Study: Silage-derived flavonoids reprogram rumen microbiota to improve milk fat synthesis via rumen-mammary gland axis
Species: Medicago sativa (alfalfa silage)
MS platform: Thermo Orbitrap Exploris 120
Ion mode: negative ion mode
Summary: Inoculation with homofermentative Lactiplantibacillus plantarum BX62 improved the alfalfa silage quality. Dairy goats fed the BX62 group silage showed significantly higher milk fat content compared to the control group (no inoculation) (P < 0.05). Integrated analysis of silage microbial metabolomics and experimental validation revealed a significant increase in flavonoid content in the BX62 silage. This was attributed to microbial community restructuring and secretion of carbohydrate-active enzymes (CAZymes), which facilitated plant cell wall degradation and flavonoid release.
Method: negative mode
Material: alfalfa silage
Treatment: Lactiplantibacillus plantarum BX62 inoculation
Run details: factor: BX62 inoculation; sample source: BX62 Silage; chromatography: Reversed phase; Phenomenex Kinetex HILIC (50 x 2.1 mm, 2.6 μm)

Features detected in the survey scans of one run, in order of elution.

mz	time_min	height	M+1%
181.071	0.39	2.8e6	-
121.050	0.39	2.1e6	-
247.012	0.39	2.1e6	-
226.069	0.39	1.9e6	-
298.113	0.39	1.6e6	-
159.029	0.39	1.3e6	-
325.160	0.39	1.3e6	-
315.104	0.39	1.1e6	-
85.029	0.39	1.1e6	-
328.123	0.39	1.1e6	-
154.061	0.40	7.3e6	6
239.076	0.40	7.2e6	11
202.107	0.40	6.2e6	-
282.154	0.40	5.3e6	-
261.045	0.40	4.7e6	14
244.058	0.40	3.9e6	-
119.034	0.40	3.5e6	-
211.081	0.40	2.6e6	-
271.102	0.40	2.5e6	-
286.077	0.40	2.1e6	-
290.072	0.40	1.8e6	-
288.093	0.40	1.6e6	-
341.118	0.40	1.5e6	-
311.181	0.40	1.5e6	-
301.112	0.40	1.5e6	-
266.123	0.40	1.4e6	-
444.074	0.40	1.4e6	-
294.118	0.40	1.3e6	-
223.081	0.40	1.1e6	-
449.069	0.40	1.1e6	-
230.972	0.40	1.1e6	-
135.066	0.40	1.0e6	-
215.004	0.40	1.0e6	-
345.114	0.40	9.7e5	-
303.071	0.40	6.7e6	12
316.087	0.40	5.8e6	-
318.103	0.40	4.6e6	-
157.036	0.40	4.5e6	-
129.019	0.40	4.0e6	-
322.113	0.40	3.5e6	-
200.067	0.40	3.0e6	-
310.113	0.40	2.7e6	-
332.065	0.40	2.4e6	-
255.107	0.40	2.4e6	-
320.082	0.40	2.2e6	-
256.022	0.40	2.1e6	-
231.097	0.40	2.0e6	-
259.165	0.40	1.6e6	-
201.037	0.40	1.6e6	-
419.043	0.40	1.5e6	-
264.107	0.40	1.5e6	-
244.030	0.40	1.2e6	-
266.087	0.40	1.1e6	-
287.079	0.40	1.1e6	-
184.061	0.40	1.0e6	-
333.078	0.40	1.0e6	-
206.048	0.41	3.8e6	-
217.118	0.41	3.6e6	-
334.080	0.41	3.5e6	-
329.108	0.41	3.3e6	10
175.060	0.41	2.7e6	-
203.103	0.41	2.3e6	-
415.144	0.41	2.3e6	-
177.039	0.41	2.2e6	-
351.076	0.41	2.1e6	-
336.060	0.41	2.0e6	-
225.097	0.41	1.8e6	-
313.113	0.41	1.7e6	-
244.129	0.41	1.2e6	-
256.129	0.41	1.1e6	-
215.103	0.42	7.0e6	11
173.092	0.42	5.7e6	-
243.061	0.42	5.6e6	-
236.059	0.42	4.3e6	-
292.102	0.42	3.6e6	-
367.054	0.42	3.5e6	-
163.060	0.42	3.4e6	-
297.081	0.42	3.3e6	-
148.043	0.42	2.8e6	-
178.063	0.42	2.7e6	-
235.081	0.42	2.1e6	-
265.092	0.42	2.0e6	-
346.044	0.42	1.8e6	-
401.128	0.42	1.8e6	-
229.082	0.42	1.5e6	-
355.122	0.42	1.5e6	-
332.118	0.42	1.5e6	-
199.071	0.42	1.5e6	-
349.054	0.42	1.4e6	-
435.021	0.42	1.4e6	-
325.113	0.42	1.4e6	-
204.087	0.42	1.3e6	-
342.121	0.42	1.3e6	-
335.108	0.42	1.3e6	-
203.066	0.42	1.3e6	-
226.082	0.42	1.3e6	-
343.123	0.42	1.2e6	-
185.056	0.42	1.2e6	-
371.117	0.42	1.2e6	-
254.975	0.42	1.1e6	-
